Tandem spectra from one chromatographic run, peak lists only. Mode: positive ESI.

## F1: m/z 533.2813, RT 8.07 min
- MAIN PEAKS [>15%]: 474.2440, 475.2484, 533.2822
- OTHER PEAKS [<15%]: 257.1078, 259.1183, 269.1059, 270.1103, 271.1229, 272.1284, 273.1356, 283.1226, 285.1250, 295.1224, 297.1316, 312.1429, 313.1397, 325.1386, 326.1377, 356.1788, 372.1660, 384.1728, 476.2542

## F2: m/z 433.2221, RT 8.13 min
- MAIN PEAKS [>15%]: 297.1444, 299.0931, 313.0764, 315.1480, 374.1884, 375.1813, 396.1423, 399.1885, 415.1044, 416.1643, 417.1903, 431.1674, 433.2162
- OTHER PEAKS [<15%]: 278.1294, 279.1058, 283.0801, 285.1070, 295.1086, 316.1292, 355.1348, 356.1420, 357.1639

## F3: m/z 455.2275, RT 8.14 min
- MAIN PEAKS [>15%]: 95.0614, 277.0995, 278.1078, 279.1138, 319.1483, 435.2002, 453.1626
- OTHER PEAKS [<15%]: 130.0651, 259.1085, 280.1032, 296.1395, 310.1522, 331.1210, 369.1332, 395.1790, 411.1709, 413.1284, 422.1669, 436.1733, 438.1833, 439.1818, 453.3306

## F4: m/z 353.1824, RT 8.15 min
- MAIN PEAKS [>15%]: 103.0501, 130.0737, 261.1119, 266.1080, 272.1199, 274.1113, 279.1278, 280.1133, 280.1902, 291.1374, 292.1186, 293.1346, 295.1159, 296.1234, 301.1439, 309.1882, 310.1025, 312.1356, 321.1656, 327.1579, 334.1320, 336.1405

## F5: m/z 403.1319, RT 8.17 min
- MAIN PEAKS [>15%]: 403.1342
- OTHER PEAKS [<15%]: 110.0640, 129.0563, 130.0720, 259.1121, 266.0869, 267.0840, 268.1027, 270.0861, 276.1168, 278.1109, 311.1144, 325.1033, 339.1249, 342.1421, 344.1706, 359.1280, 369.1762, 385.1499, 386.1534, 387.1520, 401.1771

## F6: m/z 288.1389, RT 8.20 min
- MAIN PEAKS [>15%]: 94.0621, 98.0602, 115.0545, 118.0697, 120.0462, 125.0736, 130.0578, 132.0466, 268.1130, 269.1197, 273.1046, 286.1476, 288.1413
- OTHER PEAKS [<15%]: 93.0792, 104.0496, 119.0634, 126.0770, 128.0520, 255.1484, 256.1441, 270.1145, 272.0876

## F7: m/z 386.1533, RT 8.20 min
- MAIN PEAKS [>15%]: 136.0619, 297.1190, 298.1238, 366.1015, 367.1740, 369.1981, 370.1904, 384.1941
- OTHER PEAKS [<15%]: 93.0487, 115.0494, 129.0601, 130.0653, 137.0699, 271.1207, 282.1107, 296.1849, 308.0877, 322.1122, 325.1072, 327.1339, 351.1673, 371.1135

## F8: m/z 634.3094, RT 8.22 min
- MAIN PEAKS [>15%]: 337.0878, 378.1208, 380.1397, 398.1606, 407.1635, 424.1691, 425.1740, 426.1770, 465.1944, 466.2047
- OTHER PEAKS [<15%]: 267.0787, 283.0773, 324.1046, 355.0933, 379.1258, 381.1484, 408.1674, 421.1711, 422.1709, 423.1810, 427.1712, 442.1764

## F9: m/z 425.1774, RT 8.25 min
- MAIN PEAKS [>15%]: 98.0582, 99.0595, 111.0573, 114.0944, 115.0961, 127.0917, 138.1327, 139.1335, 211.1537, 213.1478, 366.1525, 388.1651, 406.1578, 407.1600, 423.1848
- OTHER PEAKS [<15%]: 107.0705, 110.0574, 116.1030, 130.0704, 283.0996, 340.1265, 391.1334

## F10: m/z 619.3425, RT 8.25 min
- MAIN PEAKS [>15%]: 299.1100, 328.1409, 358.1592, 390.1920, 391.1782, 409.1996, 410.2105, 427.2139, 428.2126, 450.2350
- OTHER PEAKS [<15%]: 346.1256, 353.1389, 364.1356, 371.1633, 400.1678, 402.1675, 406.1331, 407.1420, 411.1396, 412.1415, 451.2073, 617.3098

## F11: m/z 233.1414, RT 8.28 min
- MAIN PEAKS [>15%]: 91.0392, 92.0373, 94.0480, 97.0633, 101.0290, 103.0623, 104.0433, 109.0918, 115.0516, 117.0555, 120.0587, 128.0444, 129.0418, 137.0801, 142.0734, 146.0531, 156.0829, 157.0438, 169.0865, 192.0755, 217.1160, 231.1611

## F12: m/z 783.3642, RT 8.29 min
- MAIN PEAKS [>15%]: 269.0965, 287.1067, 328.1331, 331.1446, 351.1460, 573.2258, 574.2170, 591.2296, 592.2322, 614.2493, 615.2563
- OTHER PEAKS [<15%]: 305.1388, 308.1358, 310.1246, 352.1490, 358.1638, 372.1662, 399.1149, 477.2263, 478.2425, 500.2666, 575.1995

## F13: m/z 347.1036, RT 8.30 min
- MAIN PEAKS [>15%]: 300.0919, 329.0961, 330.0991
- OTHER PEAKS [<15%]: 120.0393, 130.0653, 255.0939, 256.1038, 257.1079, 269.0966, 284.1000, 288.1334, 292.1062, 295.1103, 299.0868, 301.1220, 302.0953, 311.1352, 313.1352, 317.1297, 328.1091, 331.1227, 345.1382

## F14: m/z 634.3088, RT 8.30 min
- MAIN PEAKS [>15%]: 355.0928, 378.1211, 380.1403, 407.1643, 423.1706, 424.1702, 425.1786, 426.1780, 465.2101
- OTHER PEAKS [<15%]: 283.0805, 308.1189, 337.0927, 377.1402, 390.1747, 398.1499, 421.1655, 422.1754, 427.1722, 442.1751, 443.1794, 448.1918, 466.2009

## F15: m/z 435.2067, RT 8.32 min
- MAIN PEAKS [>15%]: 130.0663, 143.0654, 146.0600, 147.0676, 158.0778, 159.0716, 279.1179, 288.1283, 347.1720, 348.1682, 375.1656, 376.1638, 377.1680, 393.1939, 417.1888, 433.2000, 435.2110
- OTHER PEAKS [<15%]: 117.0561, 144.0618, 287.1194, 374.1873, 418.1889

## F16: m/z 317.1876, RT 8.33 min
- MAIN PEAKS [>15%]: 100.0769, 117.0684, 144.0856, 315.1557
- OTHER PEAKS [<15%]: 91.0476, 101.0792, 107.0546, 115.0730, 118.0594, 130.0609, 131.0769, 132.0850, 143.0742, 145.0865, 259.1063, 270.1183, 272.1192, 283.1117, 298.1069, 299.1445, 300.1297, 301.1310

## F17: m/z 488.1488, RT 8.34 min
- MAIN PEAKS [>15%]: 488.1494
- OTHER PEAKS [<15%]: 120.0837, 130.0676, 131.0682, 245.1231, 263.0859, 278.1109, 281.1234, 283.1036, 284.1237, 287.0778, 289.1054, 311.0904, 333.1012, 343.1713, 351.1028, 352.1015, 385.1184, 415.1294, 467.2105, 470.1512, 486.2090

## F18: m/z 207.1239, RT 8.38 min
- MAIN PEAKS [>15%]: 103.0546, 106.0657, 114.0566, 130.0675, 148.0801
- OTHER PEAKS [<15%]: 91.0509, 92.0490, 93.0555, 94.0633, 102.0464, 104.0541, 107.0673, 115.0591, 117.0587, 118.0656, 119.0732, 120.0763, 128.0522, 131.0700, 136.0800, 149.0826

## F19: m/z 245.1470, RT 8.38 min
- MAIN PEAKS [>15%]: 103.0541, 115.0553, 117.0585, 120.0823, 130.0667, 132.0712, 154.0780
- OTHER PEAKS [<15%]: 91.0513, 98.0556, 104.0530, 105.0691, 112.0272, 116.0522, 118.0659, 121.0838, 125.0723, 131.0606, 137.0730, 142.0695, 153.0713, 159.0959, 160.0802

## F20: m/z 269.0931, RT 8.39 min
- MAIN PEAKS [>15%]: 267.1328, 269.0932
- OTHER PEAKS [<15%]: 89.0783, 91.0457, 95.0465, 103.0354, 105.0317, 114.0674, 121.0787, 124.0451, 126.8467, 128.0522, 129.0656, 133.0615, 136.0434, 250.1849, 251.1633, 252.1094, 253.0877, 257.0818, 266.9654

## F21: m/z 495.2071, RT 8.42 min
- MAIN PEAKS [>15%]: 277.0989, 278.1065, 279.1087
- OTHER PEAKS [<15%]: 129.0592, 130.0674, 133.0545, 157.0806, 276.0911

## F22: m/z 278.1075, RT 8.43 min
- MAIN PEAKS [>15%]: 130.0666, 276.0966, 278.1082
- OTHER PEAKS [<15%]: 99.0518, 102.0418, 103.0502, 104.0489, 105.0578, 106.0607, 107.0689, 115.0758, 121.0541, 129.0599, 131.0644, 133.0383, 156.0557, 157.0739, 158.0672, 217.0926, 259.0385, 261.1061, 263.0667

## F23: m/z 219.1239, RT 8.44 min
- MAIN PEAKS [>15%]: 103.0545, 104.0484, 105.0716, 106.0600, 115.0584, 116.0596, 117.0580, 118.0596, 128.0499, 130.0701, 131.0627, 132.0634, 133.0503, 146.0549, 160.0699
- OTHER PEAKS [<15%]: 107.0521, 109.0268, 129.0432, 134.0511, 142.0604, 161.0785, 202.0397

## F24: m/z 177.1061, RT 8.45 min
- MAIN PEAKS [>15%]: 91.0547, 104.0491, 115.0570, 116.0473, 117.0584, 121.0705, 130.0629, 132.0862, 135.0934, 160.0716
- OTHER PEAKS [<15%]: 118.1240

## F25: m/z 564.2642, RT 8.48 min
- MAIN PEAKS [>15%]: 546.2619, 564.2672
- OTHER PEAKS [<15%]: 256.0973, 257.1053, 258.1150, 289.1028, 291.1166, 301.0970, 302.1042, 303.1118, 305.1280, 316.1305, 319.1261, 358.1349, 385.1551, 418.1706, 446.1910, 487.2263, 505.2285, 506.2336, 547.2610, 548.2372

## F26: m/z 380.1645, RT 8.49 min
- MAIN PEAKS [>15%]: 144.0827, 380.1684
- OTHER PEAKS [<15%]: 115.0532, 117.0685, 129.0591, 130.0704, 132.0438, 134.0558, 249.0822, 264.0892, 275.1019, 278.1134, 303.1056, 306.1312, 319.1374, 321.1216, 322.1140, 344.1482, 347.1295, 362.1421, 363.1487, 378.1741

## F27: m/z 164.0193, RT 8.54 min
- MAIN PEAKS [>15%]: 91.0632, 94.0723, 94.9902, 105.0696, 106.0711, 119.0678, 120.0453, 121.0765
- OTHER PEAKS [<15%]: 91.0001, 103.0483, 107.0558, 108.0431, 109.0088, 112.1519, 116.0245, 123.1133

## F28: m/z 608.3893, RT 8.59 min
- MAIN PEAKS [>15%]: 375.1559, 376.1637, 377.1577, 591.3648, 592.3714, 608.3870
- OTHER PEAKS [<15%]: 265.1023, 266.1005, 283.0932, 284.1223, 285.1441, 336.1665, 352.1486, 358.1431, 373.1467, 374.1393, 378.1399, 379.1591, 380.1565, 389.1018, 391.0779, 397.2513

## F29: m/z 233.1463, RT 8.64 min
- MAIN PEAKS [>15%]: 104.0510, 115.0556, 116.0534, 117.0586, 118.0656, 130.0656, 132.0554, 142.0665, 159.0956, 160.0805
- OTHER PEAKS [<15%]: 91.0520, 103.0533, 105.0653, 106.0701, 119.0693, 120.0789, 131.0700, 133.0690, 140.0513, 143.0656, 161.0861, 177.1058

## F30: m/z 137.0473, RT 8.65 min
- MAIN PEAKS [>15%]: 92.0469, 109.0996, 110.0628, 120.0422, 121.9636, 137.0466

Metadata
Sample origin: Micromonospora craterilacus
MS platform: micrOTOF-Q II
Preparation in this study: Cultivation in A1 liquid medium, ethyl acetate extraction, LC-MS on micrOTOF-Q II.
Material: culture extract
Extract: ethyl acetate
Medium: A1 liquid medium
Project: Dataset Creation from GNPS Molcular Networking - LOTE03
MassIVE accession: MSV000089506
